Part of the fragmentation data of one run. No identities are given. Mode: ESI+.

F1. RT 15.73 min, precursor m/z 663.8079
m/z 495.2671 [249], 496.2556 [156], 497.3542 [31], 551.3025 [867], 552.2892 [340], 553.2748 [70], 607.3219 [1000], 608.3070 [240].

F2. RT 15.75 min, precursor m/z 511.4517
m/z 303.0455 [429], 327.1624 [1000], 423.2418 [499], 465.4312 [972], 466.4609 [353], 467.1872 [784], 467.3536 [401], 495.0554 [296], 495.2632 [440], 509.3911 [390].

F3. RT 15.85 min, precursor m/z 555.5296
m/z 270.1537 [313], 313.0240 [246], 351.9054 [344], 371.1226 [270], 407.9496 [823], 449.3023 [242], 469.3062 [294], 511.2076 [1000], 537.3160 [454], 539.2387 [416].

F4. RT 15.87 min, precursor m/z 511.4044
m/z 283.0854 [581], 327.1910 [946], 370.7014 [334], 376.4276 [432], 449.2256 [378], 465.1693 [394], 467.2633 [967], 493.2188 [1000], 494.3300 [344], 507.3169 [801].

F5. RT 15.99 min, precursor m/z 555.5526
m/z 305.1572 [188], 313.1074 [1000], 314.1335 [434], 331.2720 [160], 371.1297 [251], 407.9908 [546], 493.2762 [175], 511.2307 [479], 536.4612 [139], 537.2180 [154].

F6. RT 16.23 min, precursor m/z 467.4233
m/z 181.0265 [264], 259.0670 [689], 283.1299 [713], 338.1547 [300], 355.0542 [389], 421.1601 [292], 423.2672 [655], 449.1853 [295], 451.2830 [1000], 465.2693 [345].

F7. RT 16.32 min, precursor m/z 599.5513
m/z 255.0986 [147], 313.1759 [1000], 314.1549 [151], 433.2004 [348], 467.2823 [296], 537.2644 [94], 538.2249 [94], 555.2372 [526], 581.2864 [157], 597.4267 [421].

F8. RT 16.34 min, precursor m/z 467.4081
m/z 239.1147 [783], 259.1129 [1000], 283.1714 [803], 300.1852 [350], 337.1221 [314], 338.1141 [419], 355.1430 [317], 423.1812 [422], 449.0984 [412], 451.2060 [586].

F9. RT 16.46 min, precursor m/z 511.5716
m/z 283.1134 [810], 284.1156 [284], 303.0752 [610], 327.1122 [495], 343.1166 [319], 405.1699 [277], 467.1849 [1000], 468.2013 [356], 493.2729 [889], 495.3171 [569].

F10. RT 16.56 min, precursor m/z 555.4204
m/z 222.0182 [261], 351.8744 [230], 371.1352 [385], 407.9843 [1000], 467.1468 [253], 511.2330 [809], 512.2694 [301], 519.4025 [264], 537.3953 [250], 553.5013 [547].

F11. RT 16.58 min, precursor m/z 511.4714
m/z 257.2244 [339], 259.0529 [413], 280.0626 [404], 283.1267 [589], 327.1809 [528], 398.1881 [380], 467.2138 [1000], 493.2422 [560], 495.3203 [618], 507.3139 [958].

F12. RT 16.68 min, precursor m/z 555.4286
m/z 327.1855 [359], 351.9447 [292], 371.2612 [208], 379.0729 [268], 405.1907 [235], 408.0394 [1000], 408.9154 [242], 467.1451 [212], 511.2291 [912], 512.2925 [218].

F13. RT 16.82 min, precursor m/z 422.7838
m/z 134.0803 [267], 148.0756 [103], 296.2205 [33], 322.2842 [74], 336.2527 [1000], 337.2371 [300], 338.3171 [45], 350.2410 [141], 351.2544 [66].

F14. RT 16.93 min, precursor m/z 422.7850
m/z 134.1134 [101], 148.1021 [90], 162.0809 [38], 296.1963 [31], 322.2103 [80], 336.2431 [1000], 337.2596 [283], 350.2681 [162], 351.2961 [43], 364.2049 [42].

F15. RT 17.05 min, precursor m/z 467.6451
m/z 239.0805 [351], 259.0280 [207], 283.0452 [208], 355.0263 [323], 421.0612 [198], 423.2340 [230], 448.4236 [302], 449.1289 [205], 450.3307 [199], 451.2902 [1000].

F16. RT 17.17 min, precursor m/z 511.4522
m/z 256.2108 [433], 283.0774 [380], 303.1199 [292], 327.1635 [763], 405.0493 [263], 423.2284 [304], 467.2003 [1000], 493.2950 [337], 495.2794 [910], 509.2961 [366].

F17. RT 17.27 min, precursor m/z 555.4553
m/z 317.0298 [175], 347.1309 [400], 371.0783 [304], 408.0071 [1000], 465.1542 [168], 493.2362 [300], 495.2968 [208], 511.2021 [767], 512.2590 [330], 537.2333 [239].

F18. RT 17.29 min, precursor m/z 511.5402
m/z 283.2284 [714], 303.1128 [421], 327.1519 [482], 336.0847 [528], 467.2423 [815], 468.2619 [521], 493.2223 [654], 494.5300 [393], 495.2502 [689], 507.3124 [1000].

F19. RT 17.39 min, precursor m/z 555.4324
m/z 283.2325 [186], 347.1119 [207], 371.1631 [242], 408.0353 [918], 450.1603 [211], 464.1299 [232], 511.2418 [1000], 537.2864 [307], 538.4695 [636], 539.1965 [391].

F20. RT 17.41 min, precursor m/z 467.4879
m/z 239.0635 [422], 259.0389 [453], 283.1094 [722], 339.2827 [369], 421.2411 [361], 423.2039 [550], 449.2153 [442], 451.2949 [1000], 463.2215 [510], 465.1529 [435].

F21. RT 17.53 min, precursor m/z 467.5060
m/z 238.9968 [372], 259.0591 [302], 283.1464 [1000], 337.1294 [311], 337.6671 [337], 355.0591 [297], 421.1873 [298], 423.1566 [463], 450.2462 [353], 451.3027 [798].

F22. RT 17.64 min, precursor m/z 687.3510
m/z 355.0092 [364], 356.1258 [177], 359.9564 [124], 360.8346 [125], 429.0072 [786], 430.0377 [1000], 431.0499 [736], 600.2906 [367], 643.2770 [235], 683.4612 [139].

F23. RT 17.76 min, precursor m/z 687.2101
m/z 355.0056 [125], 355.9952 [140], 429.0468 [561], 430.0447 [1000], 431.0017 [416], 432.0144 [113], 555.2104 [62], 600.1624 [151], 643.2648 [159], 680.9282 [65].

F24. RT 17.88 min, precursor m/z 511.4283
m/z 379.1932 [353], 385.1159 [387], 405.1663 [335], 423.0693 [463], 467.1561 [1000], 489.1045 [523], 491.4516 [315], 493.1573 [546], 495.3071 [379], 504.2466 [546].

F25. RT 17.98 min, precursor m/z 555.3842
m/z 371.0697 [829], 476.0222 [805], 480.2752 [786], 490.6715 [709], 491.1779 [957], 511.2348 [1000], 512.1235 [883], 513.1309 [696], 536.4540 [957], 541.3655 [831].

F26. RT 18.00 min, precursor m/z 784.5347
m/z 501.2766 [375], 502.2900 [657], 601.5318 [654], 603.5757 [390], 721.3622 [367], 722.4720 [342], 745.2692 [378], 759.9595 [1000], 764.4213 [308], 765.7420 [317].

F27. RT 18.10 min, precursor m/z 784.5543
m/z 505.2095 [335], 599.3962 [703], 601.4804 [347], 676.5223 [416], 722.4819 [604], 760.6090 [353], 765.1069 [447], 766.6319 [434], 769.4595 [372], 778.4260 [1000].

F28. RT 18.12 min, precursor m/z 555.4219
m/z 371.1449 [580], 494.1836 [355], 511.2274 [1000], 522.2098 [280], 536.5894 [338], 536.9807 [360], 538.1462 [270], 539.2035 [240], 544.6581 [282], 552.7303 [274].

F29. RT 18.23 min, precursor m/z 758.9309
m/z 501.2447 [444], 709.6780 [480], 710.4164 [495], 711.1031 [618], 716.3924 [1000], 721.1774 [452], 727.0091 [443], 736.4869 [470], 738.6417 [545], 746.9597 [896].

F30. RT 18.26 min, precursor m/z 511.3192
m/z 327.1126 [631], 462.4197 [697], 467.1815 [1000], 489.9716 [657], 490.5447 [648], 492.2679 [639], 492.9650 [597], 495.0334 [670], 497.0115 [701], 506.4249 [673].

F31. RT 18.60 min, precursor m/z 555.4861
m/z 362.8915 [393], 458.0825 [388], 493.2124 [584], 494.7220 [427], 511.2151 [1000], 524.7184 [329], 525.6793 [545], 534.5710 [354], 537.3069 [351], 538.0425 [321].

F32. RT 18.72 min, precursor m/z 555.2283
m/z 235.1486 [270], 361.8362 [315], 362.8400 [465], 449.2188 [258], 494.2251 [293], 511.2094 [1000], 522.0947 [293], 523.6508 [292], 538.1190 [287], 552.8837 [338].

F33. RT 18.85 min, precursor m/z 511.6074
m/z 405.1182 [366], 467.1722 [1000], 468.1198 [396], 487.5973 [340], 488.9250 [471], 491.4877 [461], 491.8847 [438], 493.2699 [411], 493.5078 [362], 494.2155 [379].

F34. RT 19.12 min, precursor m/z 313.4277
m/z 109.1047 [812], 123.1188 [611], 137.1526 [655], 138.0599 [355], 149.0818 [1000], 201.1416 [311], 239.0720 [346], 257.1729 [391], 258.3007 [308], 295.1693 [527].

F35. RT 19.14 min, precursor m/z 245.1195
m/z 120.1013 [1000], 173.0565 [289], 186.0669 [110], 189.1202 [164], 199.0636 [332], 214.9907 [153], 217.1212 [590], 225.1120 [168], 227.0807 [250], 228.8455 [119].

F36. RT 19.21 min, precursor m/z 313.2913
m/z 123.1275 [1000], 137.0611 [775], 163.0622 [350], 219.0260 [325], 237.2024 [583], 257.2098 [669], 285.2790 [388], 292.0533 [492], 294.1545 [322], 295.7408 [420].

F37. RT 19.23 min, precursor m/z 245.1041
m/z 120.0891 [1000], 173.0695 [298], 186.2174 [86], 189.2096 [128], 199.8965 [187], 202.1159 [88], 209.0837 [157], 215.0669 [275], 217.0633 [358], 228.1840 [92].

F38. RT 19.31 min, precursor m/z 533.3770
m/z 171.1048 [518], 176.9897 [756], 215.0723 [556], 238.9730 [604], 259.1986 [744], 339.2541 [564], 383.2094 [444], 445.1322 [577], 446.2668 [1000], 486.7943 [470].

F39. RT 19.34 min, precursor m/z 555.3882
m/z 429.8655 [461], 492.5858 [722], 509.5787 [804], 511.2659 [777], 518.4037 [592], 524.8343 [532], 528.2462 [488], 535.6157 [565], 546.9851 [1000], 547.3461 [827].

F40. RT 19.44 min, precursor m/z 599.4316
m/z 505.7721 [1000], 525.5533 [372], 569.5217 [349], 573.4285 [333], 574.8355 [334], 581.5555 [973], 582.4283 [323], 583.9279 [344], 590.9909 [468], 597.6985 [651].

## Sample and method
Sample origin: Fungi
Mass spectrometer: amaZon X
Preparation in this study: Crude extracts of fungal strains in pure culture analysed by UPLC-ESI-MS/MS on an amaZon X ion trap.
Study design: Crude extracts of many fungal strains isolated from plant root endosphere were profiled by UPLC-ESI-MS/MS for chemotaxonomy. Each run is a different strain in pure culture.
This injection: material: crude extract of pure fungal culture; setting: root endosphere isolate; method: UPLC-ESI-MS/MS, amaZon X
Study: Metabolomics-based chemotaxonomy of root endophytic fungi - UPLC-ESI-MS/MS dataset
